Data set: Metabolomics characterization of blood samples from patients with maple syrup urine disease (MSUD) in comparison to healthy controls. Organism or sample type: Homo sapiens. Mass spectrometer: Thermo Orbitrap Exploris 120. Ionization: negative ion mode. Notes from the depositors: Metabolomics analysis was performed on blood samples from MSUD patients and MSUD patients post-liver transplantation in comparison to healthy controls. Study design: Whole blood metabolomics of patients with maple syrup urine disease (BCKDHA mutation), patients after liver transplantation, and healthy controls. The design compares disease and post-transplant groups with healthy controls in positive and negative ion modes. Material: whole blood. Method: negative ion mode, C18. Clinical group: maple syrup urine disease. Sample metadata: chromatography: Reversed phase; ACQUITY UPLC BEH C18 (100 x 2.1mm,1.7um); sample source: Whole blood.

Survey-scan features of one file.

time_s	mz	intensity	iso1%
1	145.963	3.0e6	-
1	80.917	8.3e5	-
3	235.974	5.8e6	-
3	116.929	2.7e6	-
4	78.919	7.8e5	-
4	177.968	1.1e6	-
5	126.965	9.0e5	-
6	235.974	5.9e6	-
7	126.965	8.7e5	-
7	78.919	7.9e5	-
8	235.974	6.3e6	-
8	126.965	8.8e5	-
11	116.929	2.7e6	-
11	177.968	1.1e6	-
12	235.974	5.8e6	-
13	80.917	8.3e5	-
14	177.968	1.1e6	-
14	116.929	2.7e6	-
14	235.974	5.8e6	-
14	126.965	8.6e5	-
14	78.919	7.9e5	-
15	116.929	2.6e6	-
16	116.929	2.7e6	-
16	177.968	1.1e6	-
16	126.965	8.6e5	-
18	235.974	6.1e6	-
18	145.963	2.9e6	-
19	177.968	1.1e6	-
19	126.965	8.5e5	-
19	80.917	8.0e5	-
20	235.974	6.2e6	-
20	116.929	2.6e6	-
20	177.968	1.2e6	-
22	145.963	2.8e6	-
23	116.929	2.7e6	-
23	177.968	1.1e6	-
24	126.965	8.7e5	-
24	216.854	2.8e6	-
24	80.917	8.5e5	-
25	166.975	3.5e6	5
25	145.963	3.1e6	-
25	419.988	1.8e6	15
25	217.003	1.0e6	7
25	364.877	2.5e7	11
25	438.914	3.1e6	12
25	320.062	3.1e6	13
25	346.867	2.6e6	11
25	302.052	1.3e6	13
25	362.883	1.3e6	-
25	586.022	8.2e5	17
25	264.952	5.9e7	4
25	530.911	4.6e6	8
25	604.948	2.8e6	9
25	78.919	8.9e5	-
25	338.989	3.8e7	6
25	191.020	7.7e6	7
25	158.939	3.0e6	4
25	308.978	1.4e6	8
25	368.999	9.5e5	7
25	613.960	8.8e5	14
26	133.014	1.0e7	-
26	329.030	2.7e6	12
26	362.919	2.4e6	3
26	284.911	1.4e6	-
26	168.991	1.0e6	-
26	348.001	1.1e7	10
26	268.916	8.7e6	-
26	275.017	1.5e6	7
26	434.950	1.1e6	-
26	184.986	1.0e6	4
26	196.895	9.5e5	-
26	133.014	2.1e7	-
26	304.982	1.3e6	7
26	348.998	1.2e6	13
26	306.940	1.1e6	8
26	126.965	9.8e5	-
27	96.970	1.6e7	-
27	96.960	5.0e6	-
27	347.003	2.9e6	-
27	147.030	1.1e6	-
27	207.015	1.0e6	-
27	168.991	5.4e6	-
27	78.959	2.4e6	-
27	331.948	8.0e5	-
27	96.970	2.0e7	-
27	134.895	1.7e7	-
27	266.958	3.5e6	4
27	326.979	1.1e6	-
27	445.978	9.1e5	-
27	259.022	4.5e6	7
27	176.936	1.9e6	-
27	266.968	1.9e6	-
27	254.982	1.8e6	-
27	261.038	1.2e6	-
27	356.999	8.8e5	-
28	134.895	5.8e7	-
28	96.970	3.9e7	-
28	136.892	2.1e7	-
28	168.991	1.3e7	3
28	229.012	9.8e6	4
28	291.083	9.1e6	9
28	135.895	6.5e6	-
28	147.030	5.8e6	5
28	196.895	4.8e6	-
28	78.959	4.2e6	-
28	132.900	2.9e6	-
28	303.012	2.5e6	-
28	153.869	2.5e6	-
28	399.010	2.4e6	-
28	137.892	2.1e6	-
28	115.004	2.0e6	-
28	461.082	2.0e6	-
28	155.866	1.8e6	-
28	134.018	1.3e6	-
28	129.019	1.3e6	-
28	175.036	1.3e6	-
28	171.006	1.2e6	-
28	328.937	1.2e6	-
28	99.926	1.1e6	-
28	80.917	1.0e6	-
28	195.051	3.2e7	7
28	146.046	1.6e7	6
28	132.030	1.6e7	4
28	179.056	1.1e7	6
28	135.030	9.5e6	5
28	132.946	8.8e6	-
28	108.902	7.5e6	-
28	191.056	6.8e6	-
28	165.040	6.4e6	-
28	92.928	4.9e6	-
28	170.833	4.3e6	-
28	304.061	3.1e6	-
28	168.836	2.9e6	-
28	172.830	2.2e6	-
28	170.902	2.0e6	-
28	267.072	1.9e6	-
28	154.928	1.3e6	-
28	105.019	1.3e6	-
28	174.829	1.1e6	-
28	177.040	9.9e5	-
28	385.957	9.7e5	-
28	158.939	8.8e5	-
28	128.035	8.8e5	-
28	116.972	2.6e6	-
28	110.899	1.5e7	-
28	94.925	1.0e7	-
28	112.896	2.1e6	-
28	440.918	7.9e5	-
29	89.024	1.2e7	-
29	132.946	1.1e7	2
29	116.972	9.9e6	-
29	118.931	3.6e6	-
29	118.970	3.0e6	-
29	102.957	2.4e6	-
29	305.023	2.1e6	-
29	366.987	1.9e6	-
29	104.035	1.8e6	-
29	304.856	1.3e6	-
29	306.853	1.2e6	-
29	386.859	1.2e6	-
29	120.928	1.1e6	-
29	402.833	1.1e6	-
29	364.812	9.6e5	-
29	388.856	9.3e5	-
29	288.882	9.0e5	-
29	104.954	8.3e5	-
29	282.809	7.9e5	-
29	131.046	7.9e5	-
29	141.017	3.7e7	4
29	127.001	1.2e7	3
29	313.053	3.4e6	-
29	328.901	3.1e6	-
29	320.997	3.1e6	-
29	124.007	2.9e6	-
29	418.974	2.8e6	10
29	351.008	2.4e6	-
29	410.904	2.4e6	-
29	312.927	2.2e6	-
29	223.020	2.0e6	-
29	426.878	2.0e6	-
29	508.881	1.6e6	-
29	516.951	1.6e6	-
29	330.898	1.4e6	-
29	412.901	1.3e6	-
29	306.981	1.3e6	-
29	112.986	1.3e6	-
29	428.875	1.3e6	-
29	314.885	1.2e6	-
29	404.959	1.1e6	-
29	396.888	1.1e6	-
29	412.862	1.1e6	-
29	74.025	1.0e6	-
29	298.911	9.6e5	-
29	394.930	9.5e5	-
29	314.924	9.1e5	-
29	510.878	9.1e5	-
29	404.830	7.9e5	-
29	156.991	5.6e7	4
29	142.975	1.6e7	4
29	187.001	1.1e7	5
